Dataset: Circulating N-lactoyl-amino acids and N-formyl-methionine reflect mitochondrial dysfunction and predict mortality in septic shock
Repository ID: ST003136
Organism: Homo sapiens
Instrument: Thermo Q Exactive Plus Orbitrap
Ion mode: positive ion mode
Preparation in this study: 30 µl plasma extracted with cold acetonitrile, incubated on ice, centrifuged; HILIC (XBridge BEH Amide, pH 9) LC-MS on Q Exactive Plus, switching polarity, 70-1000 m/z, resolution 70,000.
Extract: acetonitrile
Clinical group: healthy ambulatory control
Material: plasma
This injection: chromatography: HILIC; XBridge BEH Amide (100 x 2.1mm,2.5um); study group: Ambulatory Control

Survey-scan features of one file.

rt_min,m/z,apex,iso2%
1.70,526.292,1.8e6,-
1.70,508.376,1.5e6,-
1.70,356.279,1.1e6,-
1.70,104.107,1.1e6,-
1.70,508.339,1.0e6,-
1.72,494.324,1.0e7,-
1.72,482.324,5.0e6,5
1.72,502.292,4.1e6,-
1.72,518.322,3.3e6,-
1.72,482.360,2.4e6,-
1.72,480.308,2.4e6,-
1.72,342.263,2.1e6,3
1.72,554.392,1.6e6,-
1.74,478.292,4.0e6,-
1.76,468.308,4.8e6,4
1.76,454.292,1.4e6,-
1.82,403.361,2.3e6,3
1.84,181.072,9.5e6,1
1.86,100.076,5.4e7,-
1.86,330.150,4.9e6,-
1.86,381.367,4.1e6,3
1.86,101.079,3.3e6,-
1.88,370.295,1.1e6,-
1.94,118.086,9.3e5,-
1.96,123.055,7.4e6,-
2.02,118.086,1.0e6,-
2.08,185.128,1.0e7,1
2.08,226.180,1.1e6,-
2.10,291.206,5.8e6,2
2.12,153.066,3.1e6,-
2.12,244.191,1.0e6,-
2.22,153.066,1.2e7,1
2.22,568.339,9.4e5,-
2.24,197.084,2.2e6,35
2.26,524.371,2.0e7,5
2.26,522.355,1.8e7,-
2.26,544.339,6.6e6,-
2.26,546.355,1.9e6,-
2.26,277.191,1.9e6,2
2.28,510.355,1.7e6,5
2.30,240.159,1.2e6,-
2.32,520.339,3.6e7,-
2.34,496.340,8.6e7,5
2.34,316.248,2.4e6,-
2.34,542.322,1.8e6,-
2.34,554.392,1.8e6,6
2.34,991.671,9.6e5,13
2.38,518.322,4.1e6,-
2.38,494.324,3.3e6,-
2.40,314.232,2.5e6,-
2.40,468.308,2.2e6,-
2.40,482.324,1.6e6,-
2.40,478.292,1.5e6,-
2.40,502.292,1.2e6,-
2.55,96.044,1.2e6,-
2.61,121.072,1.1e6,-
2.63,172.040,9.3e5,4
2.76,310.201,1.9e6,-
2.84,288.217,1.7e6,1
2.87,291.236,1.1e7,2
3.01,312.217,9.5e5,-
3.08,137.046,4.6e6,-
3.08,159.028,2.8e6,-
3.10,305.197,9.4e5,-
3.14,137.046,2.3e7,1
3.14,286.201,8.5e6,1
3.16,247.144,2.3e7,1
3.16,188.070,3.4e6,1
3.18,113.035,3.2e6,-
3.18,250.104,3.2e6,-
3.20,114.061,2.6e6,-
3.24,136.048,2.8e6,-
3.24,114.106,1.4e6,-
3.26,115.069,3.7e7,-
3.26,114.069,5.0e6,38
3.26,100.076,1.2e6,-
3.26,114.052,9.5e5,-
3.28,227.125,8.8e7,-
3.28,228.122,1.9e6,-
3.30,114.066,8.2e8,-
3.30,115.070,3.6e7,-
3.30,115.063,9.6e6,-
3.34,114.070,6.5e6,10
3.34,114.072,1.6e6,-
3.34,114.026,1.0e6,-
3.36,166.072,2.8e6,-
3.42,115.050,1.0e6,-
3.44,260.185,1.7e6,-
3.44,247.092,1.0e6,-
3.48,116.107,1.0e6,-
3.56,150.112,3.2e6,-
3.56,181.053,2.9e6,4
3.67,338.050,3.0e6,-
3.67,340.047,2.3e6,-
3.67,336.053,1.5e6,-
3.67,342.044,9.4e5,-
3.69,280.154,1.9e6,-
3.71,265.118,4.6e7,1
3.71,130.050,5.9e6,-
3.71,713.066,3.6e6,76
